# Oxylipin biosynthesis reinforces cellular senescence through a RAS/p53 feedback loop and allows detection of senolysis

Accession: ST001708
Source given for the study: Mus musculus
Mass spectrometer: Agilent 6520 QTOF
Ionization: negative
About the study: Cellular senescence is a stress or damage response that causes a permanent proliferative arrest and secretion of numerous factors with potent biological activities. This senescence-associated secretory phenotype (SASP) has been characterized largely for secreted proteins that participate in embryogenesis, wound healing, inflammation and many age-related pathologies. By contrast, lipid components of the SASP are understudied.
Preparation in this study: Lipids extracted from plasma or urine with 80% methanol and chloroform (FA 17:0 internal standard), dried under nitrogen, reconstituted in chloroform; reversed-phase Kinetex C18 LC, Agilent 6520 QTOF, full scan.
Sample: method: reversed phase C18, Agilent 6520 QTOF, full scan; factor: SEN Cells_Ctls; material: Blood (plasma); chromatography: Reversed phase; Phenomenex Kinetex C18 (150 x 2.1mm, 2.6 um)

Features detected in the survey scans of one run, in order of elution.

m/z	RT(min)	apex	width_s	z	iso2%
530.966	15.80	7.6e2	6	-	-
520.907	15.82	1.3e3	11	-	-
498.918	15.82	1.0e3	13	-	-
723.136	15.84	1.8e3	17	-	-
141.091	15.84	9.3e2	13	-	-
321.174	15.85	1.6e3	16	-	-
155.070	15.85	7.9e2	29	-	-
447.131	15.85	7.7e2	14	-	-
139.111	15.85	7.6e2	16	-	-
1036.995	15.87	1.2e3	18	-	-
639.318	15.87	7.7e2	12	-	-
476.198	15.89	2.3e3	14	-	-
97.029	15.89	1.0e3	45	-	-
315.195	15.92	2.2e3	23	-	-
317.212	15.92	1.5e3	16	-	-
315.247	15.92	1.5e3	8	-	-
278.183	15.92	7.8e2	14	-	-
669.163	15.94	9.0e2	14	-	-
362.943	15.97	1.7e3	9	-	-
478.197	15.97	1.0e3	16	-	-
339.207	15.97	9.8e2	6	-	-
703.336	15.97	9.3e2	15	1	-
83.050	15.99	1.5e3	33	-	-
1055.948	16.00	1.7e3	71	-	-
556.002	16.00	1.2e3	82	-	-
535.210	16.02	1.4e3	18	-	-
731.346	16.02	1.1e3	15	-	-
249.964	16.02	1.0e3	17	-	-
157.120	16.02	8.2e2	12	-	-
247.170	16.04	9.0e2	21	-	-
441.133	16.07	1.6e3	18	-	-
553.278	16.07	1.4e3	15	-	-
477.198	16.07	1.2e3	9	-	-
680.036	16.07	9.3e2	64	-	-
425.267	16.07	8.5e2	12	-	-
211.133	16.09	8.0e2	10	-	-
125.060	16.11	9.0e2	49	-	-
335.166	16.11	8.2e2	9	-	-
317.206	16.12	1.6e3	6	-	-
267.185	16.14	9.1e2	6	-	-
303.232	16.16	2.2e3	12	-	-
125.095	16.16	8.7e2	23	-	-
478.292	16.17	1.7e3	12	-	-
536.205	16.17	1.4e3	18	-	-
319.158	16.17	7.8e2	6	-	-
667.343	16.17	7.7e2	13	-	-
841.966	16.19	8.3e2	75	-	-
371.144	16.21	1.0e3	10	-	-
153.092	16.21	1.0e3	4	-	-
315.188	16.22	1.8e3	22	-	-
449.157	16.22	1.7e3	15	-	-
569.291	16.22	1.4e3	18	-	-
699.349	16.22	1.0e3	21	-	-
715.340	16.22	9.5e2	12	-	-
257.157	16.24	1.5e3	9	-	-
321.176	16.24	1.0e3	9	-	-
269.194	16.26	1.8e3	20	-	-
186.104	16.27	2.1e3	16	-	-
729.348	16.27	1.3e3	24	-	-
749.353	16.27	9.3e2	18	-	-
573.333	16.29	1.4e3	12	1	-
649.348	16.29	7.9e2	7	-	-
169.087	16.31	1.0e3	7	-	-
471.169	16.31	8.3e2	9	-	-
1122.021	16.31	7.9e2	45	-	-
617.354	16.31	7.8e2	7	-	-
204.969	16.32	2.4e3	10	-	-
217.003	16.32	2.3e3	14	-	-
257.162	16.32	2.0e3	9	-	-
141.052	16.34	1.1e3	52	-	-
139.108	16.34	8.1e2	46	-	-
216.934	16.37	1.2e3	36	-	-
966.001	16.37	1.1e3	38	-	-
597.298	16.37	9.8e2	12	-	-
498.918	16.37	9.3e2	8	-	-
983.024	16.37	9.1e2	23	-	-
362.939	16.41	1.0e3	20	-	-
717.348	16.43	1.0e3	24	-	-
213.144	16.43	9.1e2	21	-	-
437.285	16.44	2.3e3	6	-	-
101.002	16.44	1.7e3	21	-	-
331.261	16.44	1.0e3	6	-	-
80.966	16.46	9.9e2	15	-	-
1122.022	16.46	7.6e2	5	-	-
301.181	16.48	1.8e3	19	-	-
325.234	16.48	1.7e3	7	-	-
729.358	16.48	8.7e2	7	-	-
337.219	16.48	8.0e2	12	-	-
532.927	16.49	1.2e3	21	-	-
141.090	16.51	1.3e3	80	-	-
506.324	16.51	1.0e3	12	-	-
221.156	16.51	7.8e2	9	-	-
231.136	16.53	1.2e3	19	-	-
727.361	16.53	7.8e2	16	-	-
285.031	16.58	1.4e3	85	-	-
153.092	16.61	1.1e3	22	-	-
464.314	16.61	1.1e3	6	-	-
333.226	16.63	1.8e3	9	-	-
585.290	16.63	1.3e3	12	-	-
788.536	16.68	8.6e2	12	-	-
169.085	16.69	1.1e3	22	-	-
129.056	16.71	1.8e3	54	-	-
303.231	16.71	1.1e3	13	-	-
95.052	16.71	8.7e2	10	-	-
257.173	16.73	1.4e3	22	-	-
199.168	16.73	9.7e2	13	-	-
713.357	16.73	9.4e2	11	-	-
815.406	16.73	8.8e2	8	-	-
249.963	16.73	8.4e2	18	-	-
143.034	16.75	8.4e2	22	-	-
85.065	16.75	7.8e2	28	-	-
80.966	16.76	9.4e2	18	-	-
197.963	16.80	1.6e3	49	-	-
295.223	16.80	9.8e2	5	-	-
750.532	16.80	8.0e2	14	-	-
401.192	16.80	8.0e2	9	-	-
217.003	16.83	2.1e3	24	-	-
1036.994	16.83	1.0e3	36	-	-
319.229	16.83	9.5e2	11	-	-
729.363	16.83	9.0e2	18	-	-
689.344	16.83	9.0e2	21	-	-
127.074	16.86	1.3e3	9	-	-
282.251	16.86	1.1e3	9	-	-
311.222	16.88	8.0e2	9	-	-
317.212	16.90	2.2e3	40	1	-
319.225	16.90	1.2e3	14	-	-
171.102	16.90	8.7e2	13	-	-
155.070	16.91	1.0e3	40	-	-
401.188	16.93	1.1e3	7	-	-
273.146	16.95	7.8e2	15	-	-
520.909	16.98	2.2e3	6	-	-
311.218	16.98	9.3e2	8	-	-
654.311	16.98	8.0e2	6	-	-
327.242	17.00	9.9e2	8	-	-
195.141	17.00	7.9e2	8	-	-
703.406	17.03	2.1e3	10	-	-
433.315	17.03	1.8e3	39	-	-
319.228	17.03	1.5e3	9	-	-
746.514	17.03	1.0e3	13	-	-
711.354	17.03	8.5e2	12	-	-
815.407	17.03	8.3e2	12	-	-
697.360	17.08	1.4e3	7	-	-
229.177	17.08	1.1e3	16	-	-
669.350	17.08	9.6e2	12	-	-
143.070	17.08	8.9e2	10	-	-
498.917	17.08	8.9e2	18	-	-
797.401	17.08	8.6e2	24	-	-
1122.019	17.08	8.4e2	64	-	-
653.304	17.10	7.7e2	16	-	-
109.065	17.12	7.6e2	27	-	-
186.103	17.13	2.2e3	24	-	-
270.215	17.13	1.2e3	15	-	-
713.358	17.13	1.1e3	24	-	-
295.223	17.13	9.5e2	16	-	-
841.967	17.13	8.8e2	12	-	-
709.942	17.13	8.7e2	84	-	-
235.161	17.15	2.1e3	22	-	-
814.557	17.15	9.3e2	51	-	-
125.096	17.15	8.2e2	57	-	-
157.087	17.17	9.8e2	17	-	-
248.173	17.18	1.6e3	25	-	-
200.119	17.18	1.2e3	27	-	-
341.214	17.18	9.6e2	7	-	-
556.302	17.18	9.2e2	5	-	-
299.200	17.18	8.3e2	14	-	-
389.166	17.18	8.0e2	5	-	-
249.155	17.20	1.0e3	14	-	-
284.932	17.20	8.7e2	23	-	-
271.220	17.20	8.3e2	27	-	-
725.374	17.23	1.2e3	15	-	-
727.364	17.23	8.4e2	18	-	-
536.504	17.25	1.1e3	21	-	-
249.964	17.25	9.6e2	34	-	-
153.090	17.27	1.3e3	27	-	-
137.095	17.27	1.1e3	24	-	-
145.050	17.27	9.3e2	33	-	-
276.170	17.28	1.1e3	13	-	-
319.222	17.28	1.0e3	7	-	-
343.219	17.28	9.7e2	15	-	-
170.944	17.30	1.4e3	91	-	-
116.972	17.30	8.5e2	21	-	-
165.089	17.32	8.3e2	12	-	-
751.373	17.32	7.6e2	6	-	-
249.151	17.33	8.4e2	14	-	-
680.037	17.33	8.1e2	36	-	-
99.009	17.37	9.3e2	24	-	-
85.065	17.37	8.8e2	19	-	-
143.069	17.37	7.8e2	11	-	-
211.132	17.40	8.0e2	6	-	-
171.098	17.40	8.0e2	16	-	-
343.225	17.42	1.0e3	18	-	-
329.175	17.44	2.3e3	18	-	-
701.360	17.44	1.2e3	21	-	-
498.916	17.44	1.1e3	16	-	-
801.416	17.44	8.6e2	12	-	-
389.161	17.45	1.8e3	22	-	-
141.052	17.45	1.4e3	15	-	-
213.154	17.45	1.1e3	14	-	-
167.105	17.47	8.4e2	9	-	-
669.345	17.49	1.2e3	12	-	-
